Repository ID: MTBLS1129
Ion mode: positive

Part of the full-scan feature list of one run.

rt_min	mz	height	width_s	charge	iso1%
4.14	718.053	3.4e4	2	-	-
4.14	711.813	3.2e4	1	-	-
4.14	599.344	3.1e4	2	-	-
4.14	604.848	2.9e4	2	-	-
4.14	133.085	2.5e4	7	-	-
4.14	199.125	2.2e4	6	-	-
4.14	714.812	2.0e4	1	-	-
4.14	899.544	1.8e4	3	-	-
4.15	603.363	6.5e4	2	3	78
4.15	892.551	6.2e4	2	-	-
4.15	719.240	6.0e4	2	-	-
4.15	609.557	5.8e4	2	-	-
4.15	893.542	5.5e4	2	2	57
4.15	726.055	5.2e4	2	-	-
4.15	904.547	5.0e4	2	2	73
4.15	904.798	4.8e4	2	1	46
4.15	603.052	4.6e4	2	-	-
4.15	598.553	4.5e4	2	-	-
4.15	728.041	4.3e4	2	-	-
4.15	604.197	3.9e4	2	2	107
4.15	726.851	3.7e4	1	-	-
4.15	600.050	3.5e4	1	-	-
4.15	265.163	3.5e4	8	-	-
4.15	723.441	3.3e4	7	-	-
4.15	599.867	3.2e4	1	-	-
4.15	720.619	3.2e4	2	-	-
4.15	606.847	3.1e4	1	-	-
4.15	714.447	2.9e4	1	-	-
4.15	712.614	2.6e4	1	-	-
4.15	516.318	2.3e4	3	-	-
4.15	722.620	2.3e4	1	-	-
4.15	600.194	2.3e4	1	-	-
4.15	736.452	6.5e4	2	-	-
4.15	727.646	6.4e4	2	-	-
4.15	903.561	5.5e4	2	-	-
4.15	606.554	5.3e4	1	-	-
4.15	613.355	5.2e4	3	-	-
4.15	610.855	5.0e4	2	-	-
4.15	613.205	4.9e4	2	-	-
4.15	915.558	4.3e4	2	2	59
4.15	620.359	4.1e4	1	-	-
4.15	607.040	3.9e4	2	-	-
4.15	903.809	3.9e4	2	-	-
4.15	612.201	3.8e4	2	-	-
4.15	614.199	3.8e4	2	-	-
4.15	621.358	3.6e4	2	-	-
4.15	531.758	3.5e4	2	-	-
4.15	723.050	3.5e4	2	-	-
4.15	265.166	3.1e4	4	-	-
4.15	731.425	2.9e4	1	-	-
4.15	729.224	2.9e4	1	-	-
4.15	735.658	2.7e4	1	-	-
4.15	721.421	2.2e4	1	-	-
4.16	735.853	6.4e4	2	-	-
4.16	618.038	6.0e4	1	-	-
4.16	914.570	5.9e4	2	-	-
4.16	726.653	5.7e4	2	-	-
4.16	914.316	5.5e4	2	-	-
4.16	613.060	5.4e4	2	-	-
4.16	615.387	5.4e4	2	-	-
4.16	614.705	5.3e4	2	2	51
4.16	735.461	5.2e4	2	-	-
4.16	744.658	4.9e4	2	1	73
4.16	621.706	4.5e4	2	-	-
4.16	734.860	4.5e4	2	-	-
4.16	531.608	4.3e4	2	-	-
4.16	612.562	4.2e4	2	-	-
4.16	926.813	4.0e4	2	-	-
4.16	745.453	3.8e4	2	-	-
4.16	618.358	3.5e4	2	2	81
4.16	537.191	3.5e4	1	-	-
4.16	537.760	3.5e4	2	-	-
4.16	619.860	3.3e4	2	-	-
4.16	538.327	3.3e4	4	-	-
4.16	538.186	3.1e4	2	-	-
4.16	915.305	3.0e4	1	2	149
4.16	627.566	6.3e4	2	-	-
4.16	745.854	6.0e4	2	-	-
4.16	621.063	5.9e4	2	1	40
4.16	625.209	5.7e4	2	2	77
4.16	744.267	4.9e4	2	-	-
4.16	543.480	4.9e4	2	-	-
4.16	925.320	4.9e4	2	1	68
4.16	925.570	4.8e4	2	-	-
4.16	926.562	4.3e4	2	2	65
4.16	534.765	3.9e4	2	-	-
4.16	543.767	3.8e4	2	-	-
4.16	627.863	3.8e4	2	-	-
4.16	604.369	3.8e4	3	-	-
4.16	626.712	3.8e4	2	2	123
4.16	743.663	3.6e4	1	-	-
4.16	619.708	3.5e4	2	-	-
4.16	626.362	3.2e4	2	-	-
4.16	541.611	3.0e4	2	-	-
4.16	767.468	2.8e4	9	-	-
4.16	740.457	2.8e4	1	-	-
4.16	532.181	2.6e4	1	-	-
4.16	634.224	2.5e4	2	-	-
4.16	537.049	2.5e4	1	-	-
4.16	633.866	2.3e4	1	-	-
4.17	632.713	6.7e4	1	-	-
4.17	634.895	5.4e4	2	2	89
4.17	753.071	5.1e4	1	-	-
4.17	628.051	5.0e4	2	3	101
4.17	753.463	4.8e4	2	1	64
4.17	544.336	4.8e4	2	-	-
4.17	936.327	4.6e4	2	2	76
4.17	544.192	4.6e4	2	-	-
4.17	936.580	4.6e4	2	-	-
4.17	754.858	4.2e4	2	-	-
4.17	544.755	4.1e4	2	-	-
4.17	550.337	4.0e4	2	-	-
4.17	221.138	3.7e4	7	-	-
4.17	544.901	3.6e4	2	-	-
4.17	937.817	3.6e4	2	-	-
4.17	541.047	3.3e4	1	-	-
4.17	544.050	3.3e4	2	-	-
4.17	635.866	3.0e4	2	-	-
4.17	541.763	2.9e4	2	-	-
4.17	541.192	2.7e4	1	-	-
4.17	628.712	2.7e4	1	-	-
4.17	635.722	6.3e4	2	-	-
4.17	550.483	5.9e4	2	-	-
4.17	639.556	5.9e4	2	2	63
4.17	549.773	5.9e4	2	-	-
4.17	637.902	5.8e4	2	3	174
4.17	549.919	5.7e4	2	-	-
4.17	640.219	5.3e4	2	1	59
4.17	556.914	5.2e4	2	-	-
4.17	642.232	5.2e4	2	-	-
4.17	556.632	4.9e4	2	-	-
4.17	762.269	4.9e4	2	-	-
4.17	549.628	4.8e4	2	-	-
4.17	763.461	4.5e4	1	-	-
4.17	557.058	4.4e4	2	-	-
4.17	550.071	4.4e4	2	-	-
4.17	550.771	4.2e4	2	-	-
4.17	761.880	4.2e4	2	-	-
4.17	639.722	4.1e4	2	3	90
4.17	763.658	4.1e4	2	-	-
4.17	947.587	4.0e4	2	-	-
4.17	762.871	4.0e4	2	-	-
4.17	947.339	3.9e4	2	-	-
4.17	650.227	3.9e4	2	-	-
4.17	637.400	3.7e4	2	-	-
4.17	958.594	3.7e4	2	-	-
4.17	635.218	3.6e4	1	-	-
4.17	545.043	3.2e4	1	-	-
4.17	948.825	3.1e4	2	-	-
4.17	641.718	2.9e4	1	-	-
4.17	549.074	2.6e4	1	-	-
4.17	548.047	2.5e4	2	-	-
4.17	949.078	2.1e4	1	-	-
4.17	755.440	2.1e4	1	-	-
4.18	771.272	6.6e4	2	-	-
4.18	770.282	6.3e4	2	-	-
4.18	771.476	6.2e4	2	-	-
4.18	646.395	5.5e4	2	3	173
4.18	556.206	5.3e4	2	-	-
4.18	553.626	4.8e4	2	-	-
4.18	779.285	4.7e4	2	-	-
4.18	642.723	4.6e4	2	2	90
4.18	649.581	4.5e4	2	-	-
4.18	644.739	4.5e4	2	-	-
4.18	643.726	4.5e4	1	-	-
4.18	653.581	4.3e4	2	-	-
4.18	556.350	4.2e4	2	-	-
4.18	771.674	4.0e4	2	-	-
4.18	772.469	3.9e4	2	-	-
4.18	642.077	3.8e4	1	-	-
4.18	553.771	3.8e4	2	-	-
4.18	958.341	3.7e4	2	2	83
4.18	561.642	3.6e4	1	-	-
4.18	642.892	3.6e4	2	3	115
4.18	647.722	3.2e4	2	2	94
4.18	959.829	3.1e4	2	-	-
4.18	552.925	3.0e4	1	-	-
4.18	563.487	2.9e4	2	-	-
4.18	649.232	2.7e4	2	-	-
4.18	636.715	2.7e4	2	-	-
4.18	551.048	2.7e4	2	-	-
4.18	565.784	2.6e4	1	-	-
4.18	649.874	2.2e4	1	-	-
4.18	560.470	2.2e4	1	-	-
4.18	653.900	6.6e4	2	3	92
4.18	652.906	6.5e4	2	3	179
4.18	653.406	6.5e4	2	3	105
4.18	563.061	6.4e4	2	-	-
4.18	562.496	6.2e4	3	-	-
4.18	780.081	6.2e4	2	-	-
4.18	780.277	5.6e4	2	1	65
4.18	556.062	5.5e4	2	-	-
4.18	652.083	5.2e4	2	3	127
4.18	568.503	5.0e4	1	-	-
4.18	562.637	5.0e4	2	-	-
4.18	788.884	4.9e4	2	-	-
4.18	770.487	4.8e4	2	-	-
4.18	779.088	4.8e4	2	-	-
4.18	562.928	4.8e4	2	-	-
4.18	789.085	4.7e4	2	-	-
